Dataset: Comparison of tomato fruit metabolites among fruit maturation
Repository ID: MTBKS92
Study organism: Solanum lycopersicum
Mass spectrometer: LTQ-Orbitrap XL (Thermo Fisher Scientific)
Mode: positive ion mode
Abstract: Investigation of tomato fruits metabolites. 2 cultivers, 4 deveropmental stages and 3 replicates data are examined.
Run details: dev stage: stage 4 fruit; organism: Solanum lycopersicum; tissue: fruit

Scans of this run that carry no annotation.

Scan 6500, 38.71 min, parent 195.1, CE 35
108.8 / 1
134.9 / 1
138.8 / 1
154.0 / 1
166.8 / 1
194.7 / 999

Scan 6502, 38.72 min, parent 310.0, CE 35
267.7 / 16
309.7 / 999

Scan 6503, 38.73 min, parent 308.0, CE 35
265.6 / 16
307.7 / 999

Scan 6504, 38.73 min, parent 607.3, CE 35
607.0 / 999

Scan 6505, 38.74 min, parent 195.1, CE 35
135.0 / 1
136.8 / 1
148.9 / 1
167.0 / 1
194.7 / 999

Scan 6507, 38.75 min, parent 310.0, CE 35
267.6 / 20
309.7 / 999

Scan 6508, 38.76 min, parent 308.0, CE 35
265.7 / 17
307.7 / 999

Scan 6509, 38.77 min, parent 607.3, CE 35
607.0 / 999

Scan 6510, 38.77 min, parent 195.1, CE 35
108.8 / 1
112.8 / 1
136.9 / 1
176.8 / 2
194.7 / 999

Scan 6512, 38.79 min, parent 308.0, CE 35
265.7 / 19
307.7 / 999

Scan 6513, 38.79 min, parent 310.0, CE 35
267.7 / 20
309.7 / 999

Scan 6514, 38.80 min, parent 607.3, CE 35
607.0 / 999

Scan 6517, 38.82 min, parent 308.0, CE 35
265.7 / 19
307.7 / 999

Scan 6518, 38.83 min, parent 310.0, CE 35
267.7 / 13
309.7 / 999

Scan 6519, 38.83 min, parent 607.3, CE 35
607.0 / 999

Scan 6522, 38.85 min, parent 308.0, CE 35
265.7 / 18
307.7 / 999

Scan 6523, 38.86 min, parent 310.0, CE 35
263.8 / 1
267.6 / 18
281.7 / 4
291.8 / 5
309.7 / 999

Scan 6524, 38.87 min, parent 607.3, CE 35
607.1 / 999

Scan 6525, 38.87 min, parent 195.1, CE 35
121.0 / 1
194.7 / 999

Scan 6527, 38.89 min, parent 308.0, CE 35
243.9 / 1
245.0 / 1
265.7 / 17
289.9 / 4
290.8 / 4
307.7 / 999

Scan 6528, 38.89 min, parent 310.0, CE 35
181.8 / 1
251.9 / 1
267.7 / 18
270.3 / 1
281.7 / 2
291.8 / 8
292.7 / 1
309.7 / 999

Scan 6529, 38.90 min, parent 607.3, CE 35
607.0 / 999

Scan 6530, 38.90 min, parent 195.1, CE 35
107.0 / 1
120.9 / 1
125.1 / 1
138.9 / 1
168.0 / 1
194.7 / 999

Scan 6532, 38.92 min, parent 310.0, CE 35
267.7 / 17
309.7 / 999

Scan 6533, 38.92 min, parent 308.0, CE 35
248.8 / 1
265.7 / 16
279.8 / 3
286.3 / 1
289.8 / 4
291.0 / 1
307.7 / 999

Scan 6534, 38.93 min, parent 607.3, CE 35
607.0 / 999

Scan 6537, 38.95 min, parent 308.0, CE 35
263.8 / 1
265.7 / 17
266.7 / 1
279.8 / 4
289.7 / 3
307.7 / 999

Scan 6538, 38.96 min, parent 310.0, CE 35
263.8 / 1
267.7 / 19
268.8 / 2
281.8 / 3
290.8 / 1
291.9 / 3
292.7 / 1
309.6 / 999

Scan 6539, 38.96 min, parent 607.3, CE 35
607.0 / 999

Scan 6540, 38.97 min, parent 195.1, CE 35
136.8 / 1
159.0 / 1
165.9 / 1
176.8 / 2
194.7 / 999

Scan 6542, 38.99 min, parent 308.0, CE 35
265.7 / 16
307.7 / 999

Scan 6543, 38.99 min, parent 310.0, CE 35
241.7 / 1
267.7 / 19
268.7 / 1
281.9 / 4
291.8 / 3
292.9 / 1
301.1 / 1
309.7 / 999

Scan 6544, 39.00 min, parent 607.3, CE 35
607.0 / 999

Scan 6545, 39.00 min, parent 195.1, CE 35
123.1 / 333
149.1 / 999
166.0 / 203

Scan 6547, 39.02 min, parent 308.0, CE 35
265.7 / 16
307.7 / 999

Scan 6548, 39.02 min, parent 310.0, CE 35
267.6 / 18
309.7 / 999

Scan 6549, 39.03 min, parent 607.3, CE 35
607.0 / 999

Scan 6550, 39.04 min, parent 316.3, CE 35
298.0 / 26
298.9 / 23
315.9 / 999

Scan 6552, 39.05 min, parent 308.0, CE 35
265.7 / 18
307.7 / 999

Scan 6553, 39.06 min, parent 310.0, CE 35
267.6 / 18
309.7 / 999

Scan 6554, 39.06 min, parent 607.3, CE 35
607.0 / 999

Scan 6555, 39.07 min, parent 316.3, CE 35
298.2 / 24
298.9 / 21
315.9 / 999

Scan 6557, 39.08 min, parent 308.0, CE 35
265.7 / 18
307.7 / 999

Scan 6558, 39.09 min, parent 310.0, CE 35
267.6 / 20
281.7 / 3
289.2 / 1
291.7 / 3
292.8 / 1
309.7 / 999

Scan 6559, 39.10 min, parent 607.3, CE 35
607.0 / 999

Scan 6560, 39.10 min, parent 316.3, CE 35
297.9 / 19
298.9 / 29
316.0 / 999

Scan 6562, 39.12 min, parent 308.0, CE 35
239.8 / 1
243.7 / 1
261.8 / 1
265.7 / 18
266.8 / 1
289.7 / 3
290.7 / 2
307.7 / 999

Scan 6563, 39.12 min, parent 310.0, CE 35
250.9 / 1
263.7 / 1
267.7 / 16
268.7 / 1
281.8 / 4
289.3 / 1
291.8 / 5
293.1 / 1
309.6 / 999

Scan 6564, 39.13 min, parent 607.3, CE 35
607.0 / 999

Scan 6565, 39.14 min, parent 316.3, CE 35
298.0 / 17
298.8 / 34
315.9 / 999

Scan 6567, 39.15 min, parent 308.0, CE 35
265.6 / 21
307.7 / 999
